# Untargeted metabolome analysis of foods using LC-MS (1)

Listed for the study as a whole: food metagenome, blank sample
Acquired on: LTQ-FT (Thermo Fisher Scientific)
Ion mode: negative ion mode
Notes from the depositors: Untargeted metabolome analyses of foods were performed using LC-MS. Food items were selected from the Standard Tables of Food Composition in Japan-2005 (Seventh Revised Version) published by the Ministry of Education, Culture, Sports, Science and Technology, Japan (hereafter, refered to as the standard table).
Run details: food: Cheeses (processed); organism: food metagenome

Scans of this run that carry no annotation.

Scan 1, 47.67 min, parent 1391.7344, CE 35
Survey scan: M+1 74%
[773.502, 4]
[790.525, 10]
[807.508, 2]
[876.494, 2]
[901.521, 3]
[918.523, 52]
[919.612, 7]
[936.552, 10]
[1016.526, 4]
[1033.561, 3]
[1262.708, 2]
[1331.585, 4]
[1332.668, 2]
[1349.647, 8]
[1350.812, 2]
[1355.834, 4]
[1356.632, 11]
[1357.646, 5]
[1373.657, 100]
[1374.692, 37]
[1375.731, 3]

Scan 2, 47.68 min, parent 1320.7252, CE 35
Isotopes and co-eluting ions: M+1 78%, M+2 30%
[661.491, 19]
[662.597, 3]
[904.514, 4]
[1032.569, 5]
[1147.646, 20]
[1148.744, 8]
[1191.637, 25]
[1192.749, 8]
[1258.618, 6]
[1276.655, 100]
[1277.761, 36]
[1302.630, 10]
[1303.659, 4]

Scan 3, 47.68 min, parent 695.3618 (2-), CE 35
[321.159, 2]
[339.277, 16]
[340.381, 3]
[357.308, 13]
[436.238, 3]
[454.261, 30]
[455.413, 5]
[469.988, 10]
[582.359, 8]
[600.376, 14]
[612.838, 3]
[631.169, 7]
[665.732, 8]
[674.626, 24]
[676.557, 3]
[678.116, 39]
[679.031, 3]
[686.703, 100]
[687.587, 3]
[773.489, 11]
[774.456, 3]
[790.469, 13]
[791.471, 5]
[901.440, 4]
[918.554, 52]
[919.525, 23]
[936.526, 17]
[937.519, 5]
[1016.589, 3]
[1033.424, 3]

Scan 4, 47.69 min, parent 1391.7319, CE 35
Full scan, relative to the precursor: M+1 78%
[693.492, 3]
[773.548, 4]
[790.570, 10]
[807.582, 3]
[876.535, 3]
[901.503, 3]
[918.603, 48]
[936.573, 9]
[1016.627, 4]
[1033.604, 3]
[1331.688, 4]
[1349.637, 7]
[1355.565, 3]
[1356.618, 12]
[1373.703, 100]
[1374.676, 11]

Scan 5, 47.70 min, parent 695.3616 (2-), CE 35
[321.357, 3]
[339.265, 16]
[340.251, 4]
[357.278, 12]
[436.273, 2]
[454.292, 32]
[455.387, 5]
[469.852, 6]
[470.508, 2]
[582.282, 8]
[583.195, 2]
[591.174, 3]
[600.427, 15]
[601.485, 3]
[613.129, 3]
[631.130, 8]
[665.234, 5]
[665.900, 3]
[674.562, 30]
[676.697, 4]
[677.838, 30]
[678.523, 23]
[686.702, 100]
[687.627, 4]
[773.480, 14]
[774.473, 4]
[790.514, 11]
[791.496, 5]
[807.763, 2]
[901.789, 2]
[918.522, 53]
[919.582, 27]
[936.512, 17]
[937.552, 7]
[1016.538, 4]
[1033.571, 5]

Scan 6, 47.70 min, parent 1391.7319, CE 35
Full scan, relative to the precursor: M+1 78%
[773.560, 4]
[790.494, 10]
[791.594, 2]
[807.656, 3]
[876.493, 3]
[901.636, 3]
[918.606, 55]
[919.606, 14]
[936.545, 10]
[937.593, 2]
[998.421, 2]
[1016.580, 3]
[1033.493, 3]
[1262.680, 3]
[1331.637, 4]
[1332.625, 3]
[1349.672, 10]
[1350.763, 2]
[1355.678, 4]
[1356.721, 15]
[1357.727, 5]
[1373.703, 100]
[1374.689, 48]
[1375.768, 4]

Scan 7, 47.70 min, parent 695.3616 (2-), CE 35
[339.314, 13]
[357.288, 6]
[436.247, 3]
[454.245, 25]
[455.303, 6]
[470.134, 5]
[581.740, 3]
[582.453, 6]
[600.391, 9]
[631.261, 6]
[665.785, 5]
[674.695, 17]
[675.574, 4]
[678.143, 30]
[679.048, 7]
[686.727, 100]
[687.535, 10]
[773.424, 8]
[774.405, 4]
[790.481, 7]
[791.548, 4]
[901.469, 2]
[918.527, 36]
[919.573, 19]
[920.514, 4]
[936.515, 11]
[937.586, 7]
[1016.422, 2]
[1033.678, 2]

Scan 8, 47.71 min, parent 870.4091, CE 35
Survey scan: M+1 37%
[340.340, 2]
[583.381, 9]
[584.482, 3]
[696.506, 18]
[697.579, 7]
[766.559, 10]
[767.597, 4]
[790.471, 100]
[791.470, 48]
[808.411, 7]
[809.520, 3]
[852.351, 89]
[853.367, 39]

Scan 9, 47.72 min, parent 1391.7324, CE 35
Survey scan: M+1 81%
[773.416, 5]
[790.579, 11]
[807.586, 2]
[876.525, 3]
[901.459, 3]
[918.522, 49]
[936.598, 8]
[1016.605, 4]
[1033.550, 3]
[1331.733, 5]
[1349.646, 8]
[1355.730, 5]
[1356.616, 13]
[1373.654, 100]
[1374.705, 16]

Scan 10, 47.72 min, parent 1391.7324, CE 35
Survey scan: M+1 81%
[773.419, 6]
[790.504, 10]
[791.612, 2]
[807.570, 2]
[901.425, 3]
[918.515, 55]
[919.654, 10]
[936.594, 9]
[1016.554, 4]
[1033.559, 4]
[1262.753, 2]
[1331.698, 6]
[1349.682, 8]
[1350.738, 3]
[1355.779, 4]
[1356.642, 11]
[1357.642, 4]
[1373.714, 100]
[1374.682, 42]
[1375.750, 4]

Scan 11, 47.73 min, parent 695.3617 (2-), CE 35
[339.310, 13]
[340.405, 2]
[357.263, 10]
[436.426, 3]
[454.356, 27]
[455.332, 4]
[469.994, 10]
[581.686, 2]
[582.416, 10]
[591.919, 2]
[600.507, 11]
[601.527, 3]
[613.136, 2]
[622.541, 4]
[631.173, 9]
[665.209, 6]
[666.046, 5]
[669.559, 3]
[674.626, 19]
[676.433, 3]
[677.884, 32]
[678.518, 17]
[686.705, 100]
[687.622, 3]
[773.477, 9]
[774.569, 3]
[790.476, 15]
[791.551, 4]
[901.551, 2]
[902.409, 2]
[918.514, 47]
[919.599, 23]
[936.512, 16]
[937.735, 6]
[1016.555, 3]
[1033.569, 4]

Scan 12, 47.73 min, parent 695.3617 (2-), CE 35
[321.253, 2]
[339.305, 12]
[340.329, 2]
[357.354, 7]
[436.230, 3]
[454.284, 23]
[455.294, 5]
[470.049, 8]
[582.345, 8]
[583.458, 2]
[591.717, 2]
[600.384, 10]
[613.116, 4]
[630.988, 2]
[631.658, 4]
[665.861, 4]
[674.654, 16]
[675.638, 4]
[676.688, 2]
[678.185, 33]
[679.064, 8]
[686.746, 100]
[687.537, 10]
[773.440, 6]
[774.612, 4]
[790.503, 11]
[791.549, 4]
[901.535, 3]
[918.539, 35]
[919.595, 17]
[920.503, 4]
[936.546, 13]
[937.477, 6]
[1033.617, 4]

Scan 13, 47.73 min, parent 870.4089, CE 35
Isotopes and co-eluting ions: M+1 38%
[583.461, 9]
[584.523, 2]
[696.533, 19]
[697.536, 8]
[766.524, 10]
[767.591, 3]
[790.476, 100]
[791.474, 46]
[808.500, 6]
[809.411, 3]
[852.355, 85]
[853.333, 33]

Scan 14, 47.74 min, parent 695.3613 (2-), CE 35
[339.277, 11]
[340.515, 2]
[357.329, 10]
[436.299, 3]
[454.264, 27]
[455.407, 6]
[469.945, 6]
[582.324, 7]
[583.372, 2]
[600.442, 11]
[601.334, 3]
[613.224, 2]
[631.229, 7]
[665.803, 4]
[666.648, 2]
[674.598, 18]
[675.563, 3]
[676.519, 3]
[678.200, 43]
[679.218, 6]
[686.672, 100]
[687.474, 13]
[688.074, 2]
[773.430, 10]
[774.554, 2]
[790.479, 9]
[791.527, 3]
[901.472, 2]
[918.499, 38]
[919.554, 22]
[920.673, 5]
[936.536, 9]
[937.567, 5]
[1016.612, 3]
[1033.714, 2]

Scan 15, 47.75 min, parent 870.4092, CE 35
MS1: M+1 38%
[583.445, 8]
[584.525, 2]
[696.539, 17]
[697.565, 6]
[766.449, 11]
[767.552, 4]
[790.436, 100]
[791.534, 41]
[808.422, 5]
[809.466, 2]
[852.345, 88]
[853.343, 31]

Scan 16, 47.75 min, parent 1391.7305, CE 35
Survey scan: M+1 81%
[774.482, 3]
[790.504, 4]
[791.525, 7]
[901.522, 2]
[918.619, 17]
[919.588, 39]
[920.562, 5]
[936.561, 3]
[937.578, 7]
[1017.618, 3]
[1034.684, 2]
[1263.641, 2]
[1332.698, 4]
[1350.693, 8]
[1356.765, 4]
[1357.709, 13]
[1358.627, 5]
[1374.675, 100]
[1375.688, 39]
[1376.651, 3]

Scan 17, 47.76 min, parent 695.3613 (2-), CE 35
[321.277, 2]
[339.233, 12]
[340.306, 3]
[357.321, 7]
[454.313, 26]
[455.385, 5]
[470.014, 6]
[582.399, 6]
[583.555, 4]
[600.321, 9]
[601.491, 3]
[612.936, 2]
[631.241, 5]
[665.359, 3]
[666.260, 4]
[674.690, 20]
[675.637, 3]
[676.596, 2]
[677.840, 11]
[678.644, 14]
[679.547, 4]
[686.781, 100]
[687.632, 23]
[773.507, 5]
[790.471, 9]
[791.480, 3]
[918.509, 37]
[919.499, 22]
[920.588, 5]
[936.549, 12]
[937.522, 6]
[938.605, 2]
[1033.463, 2]

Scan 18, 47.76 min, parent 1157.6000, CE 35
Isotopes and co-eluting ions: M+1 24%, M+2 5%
[358.071, 3]
[359.217, 2]
[473.345, 5]
[474.265, 3]
[475.279, 5]
[509.479, 2]
[553.138, 3]
[599.488, 3]
[600.381, 2]
[794.609, 5]
[795.454, 7]
[796.517, 9]
[797.499, 3]
[942.381, 5]
[943.579, 2]
[958.960, 6]
[959.757, 16]
[960.563, 51]
[961.541, 14]
[962.623, 3]
[963.566, 6]
[1005.519, 5]
[1006.646, 6]
[1007.527, 17]
[1008.533, 5]
[1094.601, 5]
[1138.514, 100]
[1139.631, 26]

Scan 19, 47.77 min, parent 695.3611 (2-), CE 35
[339.245, 11]
[357.272, 7]
[454.316, 22]
[455.343, 7]
[470.020, 6]
[582.448, 5]
[591.296, 2]
[600.368, 7]
[601.397, 3]
[613.053, 3]
[631.171, 5]
[665.824, 5]
[674.647, 18]
[675.617, 4]
[677.785, 8]
[678.577, 16]
[679.567, 3]
[686.772, 100]
[687.637, 19]
[773.459, 5]
[774.576, 3]
[790.503, 8]
[791.523, 3]
[901.528, 2]
[918.537, 31]
[919.539, 19]
[920.540, 4]
[936.564, 8]
[937.602, 5]

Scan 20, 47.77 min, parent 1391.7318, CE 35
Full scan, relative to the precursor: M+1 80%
[773.513, 2]
[774.546, 3]
[790.490, 4]
[791.549, 6]
[901.327, 2]
[902.509, 3]
[918.568, 16]
[919.526, 37]
[920.622, 3]
[936.713, 5]
[937.582, 6]
[1017.527, 3]
[1034.500, 2]
[1332.607, 5]
[1350.673, 8]
[1356.754, 5]
[1357.650, 11]
[1358.597, 2]
[1374.660, 100]
[1375.624, 26]

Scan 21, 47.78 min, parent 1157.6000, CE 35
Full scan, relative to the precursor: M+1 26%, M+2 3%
[358.177, 4]
[360.234, 2]
[473.278, 4]
[474.340, 4]
[475.359, 4]
[508.474, 2]
[509.616, 2]
[553.305, 3]
[554.348, 2]
[599.483, 3]
[600.400, 3]
[794.452, 5]
[795.586, 9]
[796.455, 11]
[797.539, 3]
[942.545, 3]
[958.468, 3]
[959.671, 23]
[960.544, 54]
[961.532, 13]
[962.843, 2]
[963.745, 4]
[1005.601, 4]
[1006.736, 8]
[1007.604, 13]
[1008.443, 3]
[1094.625, 4]
[1138.540, 100]
[1139.565, 30]

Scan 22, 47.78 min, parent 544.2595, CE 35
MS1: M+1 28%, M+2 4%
[192.023, 7]
[203.074, 25]
[272.249, 5]
[316.291, 29]
[340.239, 100]
[369.356, 6]
[413.362, 23]
[415.351, 19]
[500.412, 12]

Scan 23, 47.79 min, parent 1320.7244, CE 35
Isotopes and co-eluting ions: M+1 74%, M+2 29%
[661.512, 19]
[662.629, 3]
[808.604, 2]
[904.398, 4]
[1032.529, 4]
[1147.703, 21]
[1148.743, 6]
[1191.677, 23]
[1192.764, 7]
[1258.650, 5]
[1259.649, 2]
[1276.684, 100]
[1277.760, 30]
[1302.539, 9]
[1303.642, 3]

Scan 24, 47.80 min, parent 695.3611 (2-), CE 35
[339.239, 12]
[340.331, 3]
[357.389, 6]
[436.334, 2]
[454.266, 27]
[455.353, 6]
[470.065, 8]
[582.243, 6]
[583.480, 3]
[591.156, 2]
[600.356, 8]
[601.397, 3]
[613.321, 2]
[631.083, 5]
[665.847, 4]
[674.660, 17]
[675.696, 2]
[677.858, 15]
[678.732, 18]
[679.522, 2]
[686.733, 100]
[687.656, 18]
[773.504, 6]
[774.500, 3]
[790.459, 8]
[791.503, 5]
[918.538, 33]
[919.528, 20]
[920.513, 7]
[936.505, 12]
[937.514, 7]

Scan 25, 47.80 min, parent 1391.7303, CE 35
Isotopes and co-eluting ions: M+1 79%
[774.485, 2]
[790.558, 3]
[791.561, 6]
[901.613, 2]
[902.535, 2]
[918.534, 16]
[919.550, 35]
[920.525, 4]
[936.521, 3]
[937.569, 6]
[1016.710, 2]
[1017.501, 3]
[1332.658, 4]
[1350.614, 8]
[1356.686, 5]
[1357.696, 11]
[1374.681, 100]
[1375.654, 23]

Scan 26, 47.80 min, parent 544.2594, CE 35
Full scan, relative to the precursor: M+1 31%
[187.142, 2]
[192.129, 8]
[203.175, 25]
[272.293, 5]
[316.209, 31]
[340.241, 100]
[369.276, 6]
[413.288, 21]
[415.271, 19]
[500.332, 12]

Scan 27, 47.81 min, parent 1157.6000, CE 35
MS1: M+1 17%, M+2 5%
[358.256, 3]
[359.191, 2]
[360.229, 3]
[473.264, 4]
[474.241, 6]
[475.278, 5]
[508.449, 2]
[509.498, 2]
[510.549, 2]
[598.489, 3]
[599.464, 3]
[600.382, 3]
[794.433, 6]
[795.474, 7]
[796.533, 9]
[797.477, 3]
[925.566, 2]
[942.561, 3]
[958.430, 3]
[959.484, 15]
[960.549, 54]
[961.516, 14]
[962.606, 2]
[963.581, 6]
[1005.560, 6]
[1006.574, 8]
[1007.485, 17]
[1008.515, 3]
[1094.636, 4]
[1138.537, 100]
[1139.564, 24]

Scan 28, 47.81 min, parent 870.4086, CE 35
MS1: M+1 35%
[583.618, 4]
[584.415, 8]
[585.517, 3]
[696.405, 3]
[697.497, 16]
[698.556, 9]
[766.311, 3]
[767.503, 8]
[768.510, 7]
[790.479, 10]
[791.467, 99]
[792.474, 100]
[809.522, 5]
[810.489, 5]
[853.323, 73]
[854.312, 74]

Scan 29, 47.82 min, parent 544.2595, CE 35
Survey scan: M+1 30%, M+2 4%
[192.161, 7]
[203.092, 26]
[272.266, 7]
[316.227, 29]
[340.203, 100]
[369.271, 4]
[413.281, 24]
[415.241, 18]
[500.301, 12]

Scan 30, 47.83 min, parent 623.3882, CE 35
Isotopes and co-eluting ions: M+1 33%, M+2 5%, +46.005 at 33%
[222.216, 14]
[240.194, 19]
[251.185, 2]
[286.274, 3]
[353.322, 8]
[399.347, 5]
[450.359, 100]
[579.465, 3]
[581.461, 14]
[606.444, 62]
[607.434, 2]

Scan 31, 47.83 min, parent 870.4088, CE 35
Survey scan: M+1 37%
[583.450, 3]
[584.475, 7]
[585.537, 2]
[696.566, 6]
[697.541, 17]
[698.640, 9]
[766.995, 5]
[767.719, 7]
[768.585, 3]
[790.361, 10]
[791.437, 100]
[792.467, 77]
[809.568, 6]
[810.548, 5]
[853.379, 99]
[854.377, 55]

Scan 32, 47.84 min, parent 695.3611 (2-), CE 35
[339.289, 14]
[340.391, 7]
[357.252, 12]
[358.263, 3]
[436.151, 3]
[454.293, 30]
[455.300, 16]
[470.215, 10]
[582.286, 7]
[583.406, 5]
[591.546, 4]
[600.397, 12]
[601.400, 8]
[613.389, 4]
[631.455, 11]
[666.225, 9]
[675.118, 31]
[676.294, 4]
[678.318, 30]
[679.194, 26]
[686.974, 100]
[687.625, 92]
[773.415, 5]
[774.450, 8]
[775.475, 3]
[790.484, 7]
[791.542, 10]
[792.590, 4]
[902.643, 3]
[918.561, 22]
[919.569, 51]
[920.526, 15]
[921.587, 4]
[936.606, 9]
[937.586, 19]
[938.507, 8]

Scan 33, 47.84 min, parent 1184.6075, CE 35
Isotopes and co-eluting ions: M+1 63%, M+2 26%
[397.282, 4]
[420.308, 2]
[438.384, 13]
[443.343, 2]
[444.331, 8]
[495.322, 11]
[556.403, 5]
[574.380, 9]
[626.424, 5]
[739.574, 3]
[768.455, 3]
[786.497, 100]
[836.568, 28]
[866.600, 3]
[883.545, 35]
[893.641, 16]
[1123.632, 2]
[1166.605, 34]
[1167.705, 31]

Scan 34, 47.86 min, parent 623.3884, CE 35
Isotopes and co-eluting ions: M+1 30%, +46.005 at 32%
[222.093, 14]
[240.127, 21]
[251.199, 2]
[286.342, 4]
[335.284, 2]
[353.349, 10]
[399.352, 6]
[450.442, 100]
[451.435, 2]
[579.420, 2]
[581.500, 19]
[606.407, 60]

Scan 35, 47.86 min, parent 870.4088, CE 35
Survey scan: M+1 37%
[583.430, 4]
[584.372, 8]
[585.459, 3]
[696.376, 9]
[697.559, 12]
[698.443, 14]
[740.617, 2]
[767.483, 6]
[768.572, 10]
[790.569, 20]
[791.436, 82]
[792.438, 100]
[809.344, 5]
[810.493, 8]
[853.295, 86]
[854.359, 80]

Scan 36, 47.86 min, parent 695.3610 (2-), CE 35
[339.258, 9]
[340.267, 4]
[357.290, 5]
[358.284, 2]
[454.307, 17]
[455.312, 9]
[469.836, 2]
[470.606, 4]
[582.365, 5]
[583.371, 3]
[600.408, 5]
[601.476, 4]
[613.440, 3]
[631.469, 5]
[666.239, 4]
[675.068, 13]
[676.273, 2]
[678.360, 18]
[679.169, 13]
[687.190, 100]
[688.092, 9]
[773.453, 3]
[774.543, 6]
[790.479, 5]
[791.484, 7]
[902.635, 2]
[918.502, 11]
[919.512, 27]
[920.501, 8]
[921.589, 2]
[936.577, 4]
[937.495, 10]
[938.501, 3]
[1017.215, 2]
[1034.609, 2]

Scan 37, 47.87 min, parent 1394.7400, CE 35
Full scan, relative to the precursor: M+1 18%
[774.532, 2]
[790.521, 2]
[791.504, 4]
[792.535, 4]
[918.559, 7]
[919.588, 19]
[920.586, 25]
[937.576, 4]
[938.560, 4]
[1018.622, 2]
[1333.712, 5]
[1351.705, 7]
[1357.744, 4]
[1358.711, 10]
[1375.632, 100]
[1376.693, 21]

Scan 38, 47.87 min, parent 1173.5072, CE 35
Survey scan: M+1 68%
[836.632, 5]
[978.539, 9]
[979.498, 3]
[981.563, 2]
[999.566, 41]
[1041.581, 4]
[1069.458, 13]
[1075.430, 8]
[1083.679, 3]
[1093.485, 100]
[1094.461, 13]
[1096.107, 3]
[1111.629, 5]
[1137.477, 7]
[1138.476, 4]
[1155.394, 78]
[1156.550, 43]

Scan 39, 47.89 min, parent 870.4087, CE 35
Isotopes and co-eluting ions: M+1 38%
[583.535, 8]
[696.568, 17]
[766.472, 10]
[790.419, 100]
[808.622, 5]
[852.350, 72]

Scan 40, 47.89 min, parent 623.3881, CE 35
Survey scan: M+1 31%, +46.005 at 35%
[222.167, 11]
[223.148, 2]
[240.146, 20]
[251.162, 2]
[286.292, 4]
[335.300, 3]
[353.290, 8]
[399.318, 5]
[450.358, 100]
[579.594, 5]
[581.482, 15]
[606.373, 54]
[607.334, 3]
